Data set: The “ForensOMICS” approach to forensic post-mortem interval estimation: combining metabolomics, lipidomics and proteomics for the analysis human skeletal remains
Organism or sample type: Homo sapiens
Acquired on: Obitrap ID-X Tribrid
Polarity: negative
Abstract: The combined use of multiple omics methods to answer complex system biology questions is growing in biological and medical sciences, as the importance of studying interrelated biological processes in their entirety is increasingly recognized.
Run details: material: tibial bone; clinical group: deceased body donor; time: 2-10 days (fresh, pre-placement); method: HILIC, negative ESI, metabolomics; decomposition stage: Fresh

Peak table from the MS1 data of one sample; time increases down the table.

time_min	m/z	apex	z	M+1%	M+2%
7.64	947.644	5.2e4	-	-	-
7.64	755.688	5.1e4	-	-	-
7.64	921.626	5.1e4	-	-	-
7.64	606.321	4.3e4	-	-	-
7.65	897.565	2.2e5	-	-	-
7.65	891.548	1.4e5	1	57	-
7.65	757.563	9.6e4	1	49	-
7.65	899.624	8.9e4	1	72	-
7.65	956.715	6.8e4	-	-	-
7.65	951.670	6.4e4	-	-	-
7.65	716.521	5.6e4	-	-	-
7.65	876.622	5.2e4	-	-	-
7.65	865.584	4.9e4	-	-	-
7.65	968.676	4.4e4	-	-	-
7.65	406.269	4.3e4	-	-	-
7.66	797.568	2.1e5	1	69	-
7.66	838.609	1.6e5	-	-	-
7.66	819.555	1.3e5	1	77	-
7.66	865.673	1.1e5	1	63	-
7.66	823.656	6.3e4	-	-	-
7.66	633.341	4.7e4	-	-	-
7.66	877.599	3.9e4	-	-	-
7.67	792.572	1.2e5	-	-	-
7.67	901.637	1.1e5	1	65	-
7.67	929.666	6.1e4	-	-	-
7.67	590.489	4.1e4	-	-	-
7.68	580.493	1.4e5	1	49	-
7.68	885.665	9.0e4	1	77	-
7.68	821.573	6.7e4	-	-	-
7.69	566.513	1.9e5	1	38	-
7.69	837.643	9.8e4	-	-	-
7.70	941.667	1.8e5	1	88	-
7.71	578.549	2.1e5	-	-	-
7.71	869.668	2.0e5	1	71	-
7.71	595.485	1.6e5	1	38	-
7.71	587.518	9.3e4	-	-	-
7.71	866.637	4.9e4	-	-	-
7.72	578.556	2.0e5	-	-	-
7.72	830.685	2.0e5	1	54	-
7.72	1067.793	2.0e5	1	75	39
7.72	626.534	1.7e5	1	36	-
7.72	634.471	1.6e5	1	41	-
7.72	616.428	1.4e5	1	56	98
7.72	970.698	1.3e5	-	-	-
7.72	690.532	9.7e4	-	-	-
7.72	867.652	7.7e4	-	-	-
7.72	452.921	7.7e4	-	-	-
7.72	847.591	6.3e4	-	-	-
7.72	838.648	5.7e4	-	-	-
7.72	713.413	4.2e4	-	-	-
7.72	909.704	4.2e4	-	-	-
7.73	648.486	2.0e5	1	41	-
7.73	813.622	1.9e5	1	57	-
7.73	712.466	1.9e5	1	39	-
7.73	694.491	1.4e5	1	38	-
7.73	1005.676	7.6e4	-	-	-
7.73	734.524	7.0e4	-	-	-
7.73	640.466	5.4e4	-	-	-
7.73	900.626	4.5e4	-	-	-
7.73	620.535	4.3e4	-	-	-
7.74	772.591	2.0e5	-	-	-
7.74	785.590	1.5e5	1	67	-
7.74	718.483	7.7e4	-	-	-
7.74	664.415	6.3e4	-	-	-
7.74	1027.789	5.9e4	-	-	-
7.75	823.589	1.6e5	-	-	-
7.75	520.909	4.4e4	-	-	-
7.76	384.934	8.3e4	-	-	-
7.76	799.567	5.0e4	-	-	-
7.76	1053.713	4.7e4	-	-	-
7.76	930.710	4.3e4	-	-	-
7.77	889.674	2.0e5	1	59	-
7.77	961.732	1.8e5	-	-	-
7.77	936.720	1.7e5	-	-	-
7.77	973.659	4.0e4	-	-	-
7.78	845.598	1.5e5	1	56	-
7.78	836.594	1.4e5	-	-	-
7.78	695.544	8.7e4	1	51	-
7.78	511.174	4.8e4	-	-	-
7.78	1035.689	4.7e4	-	-	-
7.79	927.669	1.5e5	-	-	-
7.79	824.590	1.1e5	-	-	-
7.80	849.606	1.8e5	1	53	-
7.80	993.684	1.4e5	-	-	-
7.80	923.581	1.2e5	1	55	-
7.80	917.563	6.0e4	-	-	-
7.80	1119.880	6.0e4	-	-	-
7.80	1062.714	5.8e4	-	-	-
7.80	978.767	5.5e4	-	-	-
7.80	861.607	2.3e5	1	48	-
7.80	915.691	2.0e5	1	61	-
7.80	873.673	1.1e5	-	-	-
7.80	767.567	1.0e5	1	48	-
7.80	794.620	4.8e4	-	-	-
7.80	439.352	4.6e4	-	-	-
7.80	772.374	4.4e4	-	-	-
7.80	985.551	4.2e4	-	-	-
7.80	647.534	4.2e4	-	-	-
7.81	1025.782	2.1e5	1	74	-
7.81	1052.801	1.7e5	1	42	-
7.81	722.501	1.5e5	1	42	-
7.81	792.571	1.0e5	-	-	-
7.81	769.579	8.3e4	1	60	-
7.81	789.546	7.0e4	1	39	-
7.81	483.326	4.0e4	-	-	-
7.82	625.514	2.0e5	1	46	-
7.82	811.592	1.9e5	1	53	-
7.82	925.696	5.6e4	-	-	-
7.82	1120.883	4.7e4	-	-	-
7.82	509.350	4.2e4	-	-	-
7.83	762.561	2.3e5	-	-	-
7.83	967.679	1.4e5	1	57	-
7.83	755.564	7.3e4	-	-	-
7.83	891.690	6.7e4	-	-	-
7.83	1077.697	5.5e4	-	-	-
7.83	708.612	4.9e4	1	51	-
7.83	777.547	4.1e4	-	-	-
7.83	991.569	4.0e4	-	-	-
7.83	1019.772	3.9e4	-	-	-
7.84	1051.798	2.2e5	-	-	-
7.84	809.647	1.6e5	1	68	16
7.84	1099.685	8.9e4	1	68	-
7.84	850.645	4.6e4	-	-	-
7.84	791.563	4.2e4	-	-	-
7.86	455.248	5.0e4	-	-	-
7.87	607.456	1.7e5	1	44	-
7.87	796.599	1.6e5	1	24	-
7.87	793.579	1.2e5	1	49	-
7.87	893.630	7.2e4	1	59	-
7.87	820.596	4.1e4	-	-	-
7.88	788.577	1.2e5	-	-	-
7.88	857.601	1.1e5	-	-	-
7.88	865.675	1.0e5	1	50	-
7.88	904.650	8.4e4	-	-	-
7.88	440.887	8.3e4	-	-	-
7.88	815.563	6.6e4	-	-	-
7.88	829.641	4.6e4	-	-	-
7.88	582.878	4.4e4	-	-	-
7.88	1080.721	4.2e4	-	-	-
7.89	803.562	2.3e5	1	56	-
7.89	862.676	2.0e5	-	-	-
7.89	903.650	6.2e4	-	-	-
7.89	771.551	4.3e4	-	-	-
7.90	818.587	1.6e5	1	55	-
7.90	545.456	1.0e5	1	40	-
7.90	1047.680	5.9e4	-	-	-
7.90	871.550	5.6e4	-	-	-
7.90	865.533	4.2e4	-	-	-
7.91	1009.790	8.5e4	-	-	-
7.91	1027.762	5.7e4	-	-	-
7.91	560.347	5.7e4	-	-	-
7.91	884.650	5.2e4	-	-	-
7.91	1182.938	4.8e4	-	-	-
7.91	1078.699	4.8e4	-	-	-
7.91	1035.700	4.5e4	1	84	-
7.91	844.596	4.5e4	-	-	-
7.92	604.456	8.1e4	1	44	-
7.92	861.677	7.1e4	-	-	-
7.92	906.708	6.9e4	-	-	-
7.92	1041.689	6.4e4	1	84	-
7.92	356.279	5.0e4	-	-	-
7.93	780.597	8.7e4	-	-	-
7.93	1103.706	5.0e4	1	67	58
7.94	1125.702	1.1e5	1	76	-
7.94	623.451	3.9e4	-	-	-
7.95	905.705	1.2e5	-	-	-
7.96	841.640	2.0e5	1	50	21
7.96	1036.807	9.6e4	1	31	-
7.97	832.565	8.6e4	-	-	-
7.97	816.628	7.3e4	-	-	-
7.97	978.768	5.0e4	-	-	-
7.97	1000.744	4.7e4	-	-	-
7.97	868.657	4.1e4	-	-	-
7.97	695.544	1.2e5	1	57	-
7.97	1124.726	9.3e4	-	-	-
7.97	1023.771	4.1e4	1	88	-
7.97	931.647	3.9e4	-	-	-
7.98	653.534	5.6e4	-	-	-
7.99	689.392	8.8e4	-	-	-
7.99	1079.714	5.4e4	-	-	-
7.99	667.549	4.1e4	-	-	-
8.00	951.709	1.6e5	1	58	-
8.00	1035.803	1.5e5	-	-	-
8.00	858.580	1.1e5	1	53	-
8.00	586.495	7.8e4	-	-	-
8.00	866.596	5.7e4	-	-	-
8.00	607.456	5.6e4	-	-	-
8.00	840.614	4.5e4	-	-	-
8.00	536.197	4.4e4	-	-	-
8.00	520.391	4.1e4	-	-	-
8.00	755.566	4.0e4	-	-	-
8.01	652.511	1.6e5	1	44	-
8.01	445.258	1.3e5	-	-	-
8.01	962.739	1.1e5	-	-	-
8.01	994.687	1.1e5	-	-	-
8.01	623.534	9.3e4	-	-	-
8.01	769.544	8.8e4	1	44	67
8.01	416.282	8.6e4	-	-	-
8.01	1071.731	8.2e4	-	-	-
8.01	783.559	8.1e4	1	48	-
8.01	1061.709	7.3e4	-	-	-
8.01	874.679	6.7e4	-	-	-
8.01	1035.686	5.5e4	1	102	-
8.01	368.245	4.9e4	-	-	-
8.01	538.516	4.2e4	-	-	-
8.02	688.390	1.5e5	-	-	-
8.02	915.652	1.4e5	-	-	-
8.02	976.677	8.7e4	-	-	-
8.02	903.690	8.0e4	-	-	-
8.02	1063.722	7.4e4	-	-	-
8.02	1038.714	6.4e4	-	-	-
8.02	1025.688	5.8e4	-	-	-
8.02	675.388	5.6e4	-	-	-
8.02	726.384	5.6e4	-	-	-
8.02	1176.759	5.2e4	1	75	-
8.02	618.351	4.9e4	-	-	-
8.02	1050.788	4.7e4	-	-	-
8.02	1009.686	4.6e4	1	89	-
8.02	826.610	4.4e4	-	-	-
8.02	517.298	4.3e4	-	-	-
8.02	1051.694	4.2e4	-	-	-
8.02	791.562	4.1e4	-	-	-
8.02	846.650	4.0e4	-	-	-
8.02	1067.850	4.0e4	-	-	-
8.03	803.562	1.7e5	-	-	-
8.03	643.374	7.8e4	-	-	-
8.03	958.699	6.1e4	-	-	-
8.04	933.663	2.3e5	-	-	-
8.04	977.726	2.1e5	1	62	-
8.04	769.581	1.4e5	1	63	-
8.04	837.664	1.4e5	1	35	-
8.04	851.621	1.2e5	-	-	-
8.04	679.549	1.1e5	1	57	-
8.04	949.658	7.0e4	1	85	-
8.04	1150.743	6.7e4	1	51	-
8.04	1010.794	6.1e4	-	-	-
8.04	1033.789	5.9e4	1	83	-
8.04	1181.934	4.8e4	-	-	-
8.04	772.374	4.8e4	-	-	-
8.04	871.550	4.5e4	-	-	-
8.04	654.566	4.1e4	-	-	-
8.05	816.609	1.5e5	1	49	-
8.05	809.649	4.4e4	-	-	-
8.05	1000.716	4.4e4	-	-	-
8.05	930.703	4.2e4	-	-	-
8.07	725.582	9.9e4	-	-	-
8.07	591.461	6.4e4	-	-	-
8.07	869.608	5.8e4	-	-	-
8.07	750.540	4.1e4	-	-	-
8.07	509.350	3.9e4	-	-	-
8.08	975.674	1.1e5	-	-	-
8.08	968.684	5.5e4	-	-	-
8.09	862.675	2.2e5	1	51	-
8.09	985.749	2.1e5	1	55	-
8.09	910.666	2.1e5	-	-	-
8.09	829.579	1.6e5	1	71	-
8.09	813.622	1.5e5	1	54	-
8.09	1015.696	1.0e5	1	89	-
8.09	879.616	8.7e4	1	83	-
8.09	700.526	6.4e4	1	61	-
8.09	931.680	6.0e4	1	55	-
8.09	867.614	6.0e4	-	-	-
8.09	628.550	5.9e4	-	-	-
8.09	1082.867	5.6e4	-	-	-
8.09	1113.701	4.3e4	-	-	-
8.10	929.682	1.9e5	-	-	-
8.10	951.670	8.9e4	-	-	-
8.10	785.569	8.5e4	1	48	-
8.10	1007.691	7.2e4	1	95	-
8.10	1195.948	6.1e4	-	-	-
8.10	861.678	5.8e4	-	-	-
8.10	885.565	5.4e4	-	-	-
8.11	1046.717	1.9e5	-	-	-
8.11	1041.717	1.6e5	-	-	-
8.11	934.664	1.4e5	-	-	-
8.11	797.602	1.2e5	-	-	-
8.11	1002.692	1.1e5	-	-	-
8.11	1196.952	7.5e4	-	-	-
8.11	898.667	4.1e4	-	-	-
8.14	1028.708	1.2e5	-	-	-
8.14	930.682	8.4e4	-	-	-
8.14	906.632	6.2e4	-	-	-
8.14	773.592	4.7e4	-	-	-
8.15	986.696	1.5e5	-	-	-
8.15	903.652	1.4e5	1	64	-
8.15	855.615	1.1e5	1	50	-
8.15	514.891	8.8e4	-	-	-
8.15	942.670	5.4e4	-	-	-
8.15	1164.258	4.8e4	1	83	-
8.15	1107.881	4.7e4	1	90	-
8.15	845.602	4.6e4	-	-	-
8.15	759.521	4.5e4	-	-	-
8.16	811.587	2.3e5	1	60	-
8.16	710.501	2.0e5	1	70	-
8.16	1042.720	1.2e5	-	-	-
8.16	664.511	1.1e5	1	40	-
8.16	635.535	5.9e4	-	-	-
8.16	865.593	5.4e4	-	-	-
8.16	757.560	5.4e4	-	-	-
8.16	754.548	4.7e4	-	-	-
8.16	489.285	4.0e4	-	-	-
8.17	942.714	1.8e5	-	-	-
8.17	1027.704	1.8e5	-	-	-
8.17	970.748	1.6e5	-	-	-
8.17	446.904	1.1e5	-	-	-
8.17	1012.768	7.0e4	-	-	-
8.17	911.582	6.3e4	-	-	-
8.17	926.655	5.7e4	-	-	-
8.17	824.625	5.2e4	-	-	-
8.17	891.615	5.0e4	-	-	-
8.17	1009.694	4.9e4	-	-	-
8.17	912.600	4.7e4	-	-	-
8.17	831.559	4.5e4	-	-	-
8.17	1085.698	4.4e4	-	-	-
8.17	832.450	3.9e4	-	-	-
8.18	985.694	2.4e5	-	-	-
8.18	1017.688	7.0e4	-	-	-
8.18	808.632	5.8e4	-	-	-
8.18	508.874	5.6e4	-	-	-
8.18	626.534	5.0e4	-	-	-
8.18	362.939	4.2e4	-	-	-
8.18	1072.735	3.9e4	-	-	-
8.19	864.658	1.0e5	-	-	-
8.19	610.539	7.6e4	1	61	-
8.19	406.269	7.4e4	-	-	-
8.19	854.600	6.9e4	-	-	-
8.19	791.562	5.3e4	-	-	-
8.20	769.581	1.5e5	1	44	-
8.20	905.632	9.4e4	-	-	-
8.20	827.582	6.7e4	-	-	-
8.20	952.671	6.6e4	-	-	-
8.20	918.712	5.9e4	-	-	-
8.20	687.429	5.4e4	-	-	-
8.21	847.627	1.3e5	-	-	-
8.21	783.561	1.1e5	1	58	73
8.21	1064.727	8.2e4	-	-	-
8.21	1101.699	7.3e4	-	-	-
8.21	1079.708	5.1e4	1	75	-
8.21	1026.747	4.9e4	-	-	-
8.21	867.615	4.8e4	-	-	-
8.21	840.563	4.6e4	-	-	-
8.21	1018.709	4.6e4	-	-	-
8.22	609.345	7.5e4	1	39	-
8.22	859.625	5.5e4	-	-	-
8.22	1097.707	4.7e4	-	-	-
8.22	844.634	4.3e4	-	-	-
8.22	862.607	4.3e4	-	-	-
8.23	885.565	8.8e4	-	-	-
8.23	873.566	6.9e4	-	-	-
8.23	879.548	6.3e4	1	63	-
8.23	868.653	5.7e4	-	-	-
8.23	1082.867	4.0e4	-	-	-
8.24	795.559	1.9e5	1	57	-
8.24	874.574	1.6e5	1	37	-
8.24	563.339	1.3e5	1	44	-
8.24	1069.865	7.3e4	1	72	-
8.24	853.599	7.2e4	-	-	-
8.24	895.645	7.2e4	-	-	-
8.24	896.648	6.9e4	-	-	-
8.24	622.540	6.4e4	-	-	-
8.24	861.644	6.3e4	-	-	-
8.24	1053.717	5.4e4	1	70	-
8.24	828.587	4.9e4	-	-	-
8.24	931.644	3.9e4	-	-	-
8.25	907.722	1.2e5	1	66	-
8.25	890.671	6.6e4	-	-	-
8.25	867.548	6.2e4	-	-	-
8.25	832.649	5.5e4	-	-	-
8.25	1183.950	5.1e4	1	95	-
8.25	887.623	5.1e4	-	-	-
8.25	875.622	2.3e5	1	66	-
8.25	929.703	1.0e5	1	76	-
8.25	899.636	6.5e4	-	-	-
8.25	452.311	6.4e4	-	-	-
8.26	1017.706	6.5e4	-	-	-
8.26	949.661	4.5e4	-	-	-
8.27	821.571	1.8e5	1	61	-
8.27	901.638	1.6e5	1	67	-
8.27	933.583	6.0e4	1	74	-
8.27	968.575	5.4e4	-	-	-
8.27	828.641	4.1e4	-	-	-
8.28	961.551	1.4e5	1	65	-
8.28	743.599	9.1e4	1	61	-
8.28	939.599	8.3e4	-	-	-
8.28	922.663	7.4e4	-	-	-
8.29	1096.883	2.2e5	-	-	-
8.29	1167.920	1.3e5	1	75	39
8.29	1074.750	9.0e4	-	-	-
8.29	979.776	5.3e4	-	-	-
8.29	861.577	5.2e4	-	-	-
8.29	853.638	5.2e4	-	-	-
8.29	877.591	4.8e4	-	-	-
8.29	1029.538	4.0e4	-	-	-
8.30	781.580	1.4e5	1	68	-
8.30	925.652	1.2e5	-	-	-
8.30	948.659	1.0e5	-	-	-
8.30	1064.734	7.2e4	-	-	-
8.30	779.566	6.5e4	-	-	-
8.30	823.664	4.4e4	-	-	-
8.30	763.346	4.4e4	-	-	-
